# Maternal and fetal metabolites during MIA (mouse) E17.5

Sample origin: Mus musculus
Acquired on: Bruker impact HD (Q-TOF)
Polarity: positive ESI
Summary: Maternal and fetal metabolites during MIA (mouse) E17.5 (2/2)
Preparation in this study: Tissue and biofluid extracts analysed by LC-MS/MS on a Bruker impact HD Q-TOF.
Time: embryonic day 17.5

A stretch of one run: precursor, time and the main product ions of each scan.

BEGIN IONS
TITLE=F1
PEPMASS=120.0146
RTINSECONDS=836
89.011 14
99.010 25
108.013 100
108.056 14
108.097 14
110.011 22
111.966 39
112.978 37
113.961 45
118.013 15
END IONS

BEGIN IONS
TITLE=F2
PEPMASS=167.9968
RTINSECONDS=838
84.959 100
85.960 17
125.985 64
132.964 10
135.968 14
135.994 11
139.051 15
140.950 11
143.995 25
145.967 27
END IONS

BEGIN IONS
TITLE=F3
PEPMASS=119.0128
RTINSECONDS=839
77.017 21
85.004 18
94.940 18
95.007 24
105.938 25
107.016 33
108.016 100
108.910 27
109.016 22
119.012 40
END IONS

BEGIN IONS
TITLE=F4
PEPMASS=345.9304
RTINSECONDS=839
204.884 100
222.897 34
245.894 25
250.889 25
260.893 36
262.910 31
263.898 25
303.914 33
322.904 58
323.918 98
END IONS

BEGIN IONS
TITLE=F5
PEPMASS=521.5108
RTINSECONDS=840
192.947 17
406.842 14
450.888 20
453.858 14
457.853 14
474.285 17
498.493 100
498.983 15
507.503 20
519.336 20
END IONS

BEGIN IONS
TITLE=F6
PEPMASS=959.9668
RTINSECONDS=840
401.800 13
559.625 13
687.891 15
770.088 13
774.792 16
790.993 13
870.747 14
922.020 32
957.988 22
959.963 100
END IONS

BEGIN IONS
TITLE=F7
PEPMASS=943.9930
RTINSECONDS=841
131.018 8
593.622 7
731.233 8
791.655 9
805.402 10
813.096 8
823.256 7
867.581 8
922.001 7
943.993 100
END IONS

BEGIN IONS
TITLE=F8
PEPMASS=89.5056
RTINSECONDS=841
77.997 25
82.996 7
86.006 6
87.003 100
END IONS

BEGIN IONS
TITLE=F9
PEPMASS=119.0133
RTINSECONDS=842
87.968 19
88.022 27
96.008 43
99.005 28
107.019 34
108.011 100
109.006 19
112.979 27
113.956 21
117.017 32
END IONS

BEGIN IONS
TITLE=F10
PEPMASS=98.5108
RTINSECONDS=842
77.002 6
77.997 25
82.996 7
86.008 7
87.003 100
88.002 7
89.009 6
96.008 48
97.009 10
END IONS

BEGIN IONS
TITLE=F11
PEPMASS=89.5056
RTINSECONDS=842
77.998 26
82.996 8
86.005 6
87.003 100
END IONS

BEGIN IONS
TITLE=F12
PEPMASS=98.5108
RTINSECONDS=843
77.983 4
77.999 18
82.996 15
86.005 12
87.003 100
88.002 3
95.015 3
96.008 23
97.009 5
END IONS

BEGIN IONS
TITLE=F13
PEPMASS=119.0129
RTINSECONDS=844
76.934 20
85.945 22
94.943 25
96.006 27
99.003 24
99.955 21
104.015 24
104.941 26
108.014 100
113.964 73
END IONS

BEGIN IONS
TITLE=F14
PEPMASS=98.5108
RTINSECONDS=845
76.999 11
77.998 20
82.996 9
87.003 100
88.003 5
89.001 3
95.022 3
96.009 39
97.007 5
END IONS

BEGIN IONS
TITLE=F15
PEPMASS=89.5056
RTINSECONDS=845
77.001 4
77.998 25
82.995 4
86.006 9
87.003 100
END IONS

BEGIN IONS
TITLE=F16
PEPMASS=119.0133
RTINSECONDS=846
85.938 33
97.949 42
107.004 31
107.018 100
109.010 65
113.961 96
END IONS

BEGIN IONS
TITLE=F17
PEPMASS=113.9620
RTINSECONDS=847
74.943 2
89.962 3
90.947 13
93.953 2
96.009 2
99.014 1
100.941 11
101.940 2
108.957 6
113.963 100
END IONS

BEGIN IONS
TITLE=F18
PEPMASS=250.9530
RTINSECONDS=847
90.982 18
115.960 18
150.943 19
160.910 16
185.930 30
188.941 18
203.935 60
210.929 20
227.937 100
245.950 42
END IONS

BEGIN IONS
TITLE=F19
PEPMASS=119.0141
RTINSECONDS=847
77.996 69
86.943 31
87.004 77
90.902 60
107.016 50
108.013 56
108.036 100
111.963 38
END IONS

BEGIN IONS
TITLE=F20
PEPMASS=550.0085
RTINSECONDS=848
115.957 18
133.969 11
229.921 8
525.993 8
526.945 8
526.993 100
527.497 23
528.996 7
538.498 10
540.500 6
END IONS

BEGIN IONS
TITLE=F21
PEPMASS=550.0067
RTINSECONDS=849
115.957 19
133.968 7
470.989 5
525.997 8
526.500 6
526.992 100
527.495 12
527.992 14
528.495 9
538.497 7
END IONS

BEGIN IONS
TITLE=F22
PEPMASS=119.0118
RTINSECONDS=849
90.007 88
97.013 93
100.109 39
104.018 76
104.954 83
107.019 46
108.003 80
108.914 59
113.963 100
116.969 56
END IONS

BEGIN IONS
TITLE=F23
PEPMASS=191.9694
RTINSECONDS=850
125.963 18
132.958 72
142.951 37
148.969 13
149.961 30
150.936 22
150.971 22
152.929 13
173.958 32
191.969 100
END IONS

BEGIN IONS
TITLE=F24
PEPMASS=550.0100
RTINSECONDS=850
113.962 4
115.959 18
133.970 5
246.920 4
525.998 8
526.990 100
527.495 37
527.993 10
538.498 8
539.500 6
END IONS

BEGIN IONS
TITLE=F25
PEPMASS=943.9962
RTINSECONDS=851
608.145 10
618.744 7
624.181 7
721.313 8
759.693 7
769.420 9
775.780 8
779.216 11
923.003 10
943.994 100
END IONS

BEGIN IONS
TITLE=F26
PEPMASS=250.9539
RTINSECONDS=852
149.006 15
167.914 37
168.925 18
185.926 24
191.014 26
203.943 20
210.972 19
227.939 100
228.929 16
245.957 16
END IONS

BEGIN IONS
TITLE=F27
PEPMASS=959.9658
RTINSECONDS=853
445.767 4
453.938 5
570.737 5
670.073 5
723.578 5
823.671 5
837.770 10
921.999 5
957.978 9
959.963 100
END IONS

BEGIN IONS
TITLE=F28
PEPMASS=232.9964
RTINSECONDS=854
132.955 45
142.955 27
173.960 58
190.961 37
190.989 30
191.971 100
192.968 27
208.951 27
209.987 39
214.986 20
END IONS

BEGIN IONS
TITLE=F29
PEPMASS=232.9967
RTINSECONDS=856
132.958 27
150.965 19
168.944 14
172.973 14
173.961 53
190.987 29
191.973 100
209.981 75
210.970 16
211.941 16
END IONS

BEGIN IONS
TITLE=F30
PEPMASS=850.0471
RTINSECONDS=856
451.944 8
488.785 8
523.941 7
647.728 8
655.970 7
675.974 20
738.745 10
808.001 100
809.000 37
850.050 44
END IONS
